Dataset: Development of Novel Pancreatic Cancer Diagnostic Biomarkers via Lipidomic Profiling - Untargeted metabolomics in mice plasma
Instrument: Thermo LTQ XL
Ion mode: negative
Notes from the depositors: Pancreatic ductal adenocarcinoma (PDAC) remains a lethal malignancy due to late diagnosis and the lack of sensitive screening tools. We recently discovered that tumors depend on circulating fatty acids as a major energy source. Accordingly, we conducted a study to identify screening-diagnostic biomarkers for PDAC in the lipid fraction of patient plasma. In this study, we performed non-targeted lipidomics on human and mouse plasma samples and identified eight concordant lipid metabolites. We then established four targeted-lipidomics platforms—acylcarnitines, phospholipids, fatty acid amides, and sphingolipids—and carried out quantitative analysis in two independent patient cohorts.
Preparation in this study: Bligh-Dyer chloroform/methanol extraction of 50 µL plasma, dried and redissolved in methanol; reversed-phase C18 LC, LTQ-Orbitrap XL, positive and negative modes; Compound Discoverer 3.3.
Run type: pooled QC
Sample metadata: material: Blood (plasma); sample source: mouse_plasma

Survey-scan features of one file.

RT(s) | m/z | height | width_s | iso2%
555 | 229.2 | 3.5e4 | 27 | -
555 | 257.2 | 3.2e4 | 30 | -
555 | 146.7 | 2.8e4 | 25 | -
555 | 215.1 | 2.7e4 | 5 | -
555 | 271.2 | 3.0e4 | 25 | -
555 | 201.1 | 2.9e4 | 25 | -
561 | 187.1 | 3.3e4 | 24 | -
561 | 243.2 | 3.4e4 | 26 | -
561 | 299.3 | 3.1e4 | 24 | -
561 | 327.3 | 2.6e4 | 10 | -
563 | 285.2 | 3.2e4 | 27 | -
564 | 690.6 | 7.2e4 | 10 | -
565 | 103.0 | 2.5e4 | 11 | -
575 | 115.9 | 3.8e4 | 20 | -
575 | 684.6 | 1.4e5 | 10 | -
575 | 527.4 | 7.5e4 | 9 | -
575 | 828.7 | 5.8e4 | 10 | -
576 | 115.9 | 4.9e4 | 6 | -
578 | 854.7 | 1.2e5 | 10 | -
578 | 710.6 | 1.1e5 | 8 | -
580 | 213.0 | 3.8e4 | 31 | -
581 | 146.7 | 4.7e4 | 21 | -
586 | 113.0 | 4.9e5 | 57 | -
586 | 157.0 | 5.8e4 | 60 | -
586 | 215.1 | 4.9e4 | 8 | -
586 | 229.2 | 4.1e4 | 36 | -
586 | 299.3 | 4.0e4 | 32 | -
586 | 243.2 | 4.0e4 | 34 | -
586 | 201.1 | 3.6e4 | 30 | -
587 | 100.9 | 2.6e4 | 6 | -
588 | 327.3 | 2.7e4 | 11 | -
588 | 285.2 | 3.7e4 | 33 | -
588 | 313.3 | 3.4e4 | 30 | -
589 | 271.2 | 3.6e4 | 32 | -
590 | 139.0 | 6.7e4 | 40 | -
590 | 257.2 | 4.3e4 | 33 | -
590 | 173.1 | 5.3e4 | 69 | -
591 | 571.5 | 1.3e5 | 9 | -
600 | 249.0 | 1.7e5 | 40 | -
600 | 181.0 | 1.0e5 | 53 | -
600 | 384.9 | 3.2e4 | 17 | -
601 | 316.9 | 9.0e4 | 39 | -
601 | 103.0 | 4.5e4 | 37 | -
601 | 238.9 | 3.0e4 | 18 | -
602 | 155.0 | 6.1e4 | 58 | -
609 | 146.7 | 3.1e4 | 24 | -
610 | 115.9 | 3.2e4 | 4 | -
610 | 327.3 | 2.7e4 | 11 | -
617 | 187.0 | 4.4e4 | 71 | -
617 | 669.6 | 2.0e4 | 11 | -
617 | 77.6 | 1.7e4 | 7 | -
619 | 831.7 | 2.2e4 | 9 | -
619 | 857.7 | 8.3e4 | 15 | -
621 | 842.7 | 2.0e4 | 6 | -
622 | 239.1 | 2.6e4 | 18 | -
623 | 115.9 | 2.8e4 | 12 | -
623 | 77.6 | 1.9e4 | 12 | -
623 | 93.9 | 1.9e4 | 9 | -
623 | 171.0 | 1.9e4 | 13 | -
624 | 698.6 | 1.1e5 | 11 | -
625 | 641.6 | 3.2e4 | 12 | -
629 | 201.1 | 2.4e4 | 6 | -
630 | 313.3 | 2.5e4 | 5 | -
630 | 271.2 | 2.6e4 | 13 | -
633 | 243.2 | 3.0e4 | 72 | -
633 | 285.2 | 2.8e4 | 14 | -
635 | 115.9 | 3.6e4 | 19 | -
636 | 213.0 | 3.4e4 | 38 | -
637 | 667.6 | 5.5e4 | 10 | -
637 | 656.6 | 3.2e4 | 5 | -
639 | 693.6 | 1.3e5 | 13 | -
639 | 666.6 | 1.3e5 | 12 | -
639 | 683.6 | 4.0e4 | 7 | -
641 | 692.6 | 2.8e5 | 13 | -
641 | 682.6 | 8.2e4 | 12 | -
648 | 187.1 | 2.2e4 | 7 | -
650 | 201.1 | 2.4e4 | 11 | -
654 | 100.9 | 2.1e4 | 4 | -
666 | 285.2 | 3.4e4 | 50 | -
666 | 271.2 | 2.8e4 | 50 | -
666 | 313.3 | 2.6e4 | 28 | -
666 | 327.3 | 2.6e4 | 12 | -
667 | 257.2 | 4.0e4 | 130 | -
667 | 299.3 | 3.5e4 | 31 | -
667 | 229.2 | 3.2e4 | 139 | -
674 | 115.9 | 3.8e4 | 27 | -
677 | 213.0 | 3.2e4 | 17 | -
677 | 146.7 | 3.2e4 | 19 | -
677 | 712.6 | 1.3e5 | 10 | -
677 | 856.7 | 4.4e4 | 11 | -
680 | 115.9 | 3.2e4 | 10 | -
691 | 299.3 | 2.6e4 | 7 | -
696 | 680.6 | 8.2e4 | 11 | -
696 | 670.6 | 3.5e4 | 7 | -
702 | 599.5 | 2.0e5 | 10 | -
711 | 157.0 | 5.4e4 | 109 | -
711 | 306.9 | 5.4e4 | 64 | -
711 | 175.0 | 3.8e4 | 56 | -
711 | 243.2 | 3.1e4 | 51 | -
711 | 105.0 | 2.7e4 | 23 | -
729 | 115.9 | 2.6e4 | 13 | -
729 | 138.0 | 2.5e4 | 22 | -
739 | 285.2 | 2.8e4 | 43 | -
743 | 201.1 | 1.9e4 | 9 | -
746 | 669.6 | 2.8e4 | 10 | -
746 | 271.2 | 2.4e4 | 24 | -
746 | 313.3 | 2.3e4 | 12 | -
757 | 175.0 | 1.7e4 | 5 | -
764 | 694.6 | 1.5e5 | 14 | -
764 | 684.6 | 5.3e4 | 13 | -
764 | 213.0 | 2.9e4 | 44 | -
771 | 187.0 | 2.0e4 | 8 | -
779 | 243.2 | 2.3e4 | 32 | -
788 | 187.0 | 1.8e4 | 10 | -
793 | 213.0 | 2.0e4 | 5 | -
798 | 138.0 | 1.9e4 | 13 | -
805 | 327.3 | 2.2e4 | 18 | -
811 | 115.8 | 1.9e4 | 7 | -
822 | 138.0 | 1.7e4 | 5 | -
829 | 138.0 | 2.3e4 | 7 | -
829 | 141.0 | 2.1e4 | 46 | -
829 | 452.9 | 2.1e4 | 8 | -
838 | 299.3 | 2.6e4 | 142 | -
838 | 173.1 | 2.6e4 | 54 | -
839 | 257.2 | 2.7e4 | 168 | -
839 | 271.2 | 2.6e4 | 87 | -
850 | 627.6 | 7.7e4 | 17 | -
850 | 229.2 | 2.4e4 | 117 | -
851 | 243.1 | 2.6e4 | 194 | -
851 | 313.3 | 2.5e4 | 102 | -
852 | 285.2 | 2.9e4 | 178 | -
858 | 173.1 | 2.1e4 | 6 | -
862 | 452.9 | 2.5e4 | 10 | -
863 | 138.0 | 1.8e4 | 15 | -
873 | 271.2 | 2.3e4 | 29 | -
875 | 452.9 | 2.1e4 | 13 | -
880 | 141.0 | 2.2e4 | 60 | -
881 | 138.0 | 1.8e4 | 8 | -
894 | 173.1 | 2.2e4 | 24 | -
894 | 271.2 | 1.9e4 | 16 | -
899 | 138.0 | 1.8e4 | 16 | -
911 | 229.2 | 1.8e4 | 9 | -
917 | 313.3 | 2.0e4 | 8 | -
927 | 229.2 | 2.2e4 | 22 | -
927 | 243.2 | 1.8e4 | 8 | -
935 | 271.2 | 2.0e4 | 9 | -
938 | 299.3 | 2.6e4 | 40 | -
938 | 115.8 | 2.4e4 | 8 | -
947 | 115.8 | 2.2e4 | 6 | -
955 | 452.9 | 2.8e4 | 5 | -
956 | 138.0 | 2.1e4 | 4 | -
960 | 257.2 | 2.3e4 | 42 | -
960 | 285.2 | 2.3e4 | 32 | -
961 | 229.2 | 2.3e4 | 7 | -
986 | 271.2 | 2.2e4 | 7 | -
989 | 229.2 | 1.9e4 | 12 | -
996 | 115.8 | 2.4e4 | 7 | -
996 | 452.9 | 2.3e4 | 8 | -
1004 | 257.2 | 2.5e4 | 10 | -
1010 | 285.2 | 2.3e4 | 12 | -
1016 | 452.9 | 2.4e4 | 6 | -
1016 | 105.0 | 2.3e4 | 32 | -
1027 | 97.0 | 2.8e4 | 29 | -
1028 | 139.0 | 1.1e5 | 38 | -
1034 | 100.9 | 2.4e4 | 11 | -
1037 | 219.0 | 3.1e4 | 20 | -
1049 | 130.0 | 4.6e4 | 20 | -
1049 | 452.9 | 9.7e4 | 15 | -
1049 | 159.0 | 7.3e4 | 5 | -
1049 | 250.0 | 4.5e4 | 6 | -
1053 | 155.0 | 3.5e5 | 15 | -
1053 | 129.0 | 1.1e5 | 15 | -
1053 | 111.0 | 5.6e4 | 7 | -
1055 | 384.9 | 2.6e5 | 16 | -
1056 | 113.0 | 1.8e6 | 18 | -
1056 | 249.0 | 1.1e6 | 18 | -
1056 | 316.9 | 6.7e5 | 16 | -
1056 | 181.0 | 5.7e5 | 17 | -
1056 | 378.9 | 1.4e5 | 11 | -
1056 | 295.0 | 1.1e5 | 11 | -
1056 | 238.9 | 9.1e4 | 57 | -
1056 | 306.9 | 8.1e4 | 44 | -
1059 | 242.9 | 4.4e5 | 18 | -
1059 | 227.0 | 2.3e5 | 15 | -
1059 | 310.9 | 2.0e5 | 16 | -
1064 | 159.0 | 4.3e5 | 12 | -
1065 | 175.0 | 1.5e6 | 15 | -
1065 | 304.9 | 3.3e5 | 8 | -
1065 | 161.0 | 2.5e5 | 11 | -
1065 | 288.9 | 2.3e5 | 7 | -
1065 | 189.0 | 2.2e5 | 12 | -
1065 | 164.9 | 1.2e5 | 17 | -
1065 | 262.9 | 8.7e4 | 6 | -
1065 | 145.0 | 7.0e4 | 6 | -
1065 | 173.0 | 6.8e4 | 19 | -
1065 | 147.0 | 5.1e4 | 7 | -
1065 | 139.0 | 5.0e4 | 40 | -
1086 | 105.0 | 2.9e4 | 12 | -
1097 | 105.0 | 2.7e4 | 17 | -
1126 | 105.0 | 2.4e4 | 14 | -
1147 | 378.9 | 3.1e4 | 6 | -
1160 | 147.0 | 2.7e4 | 11 | -
1171 | 147.0 | 2.4e4 | 13 | -
1183 | 378.9 | 3.5e4 | 25 | -
1193 | 378.9 | 3.4e4 | 10 | -
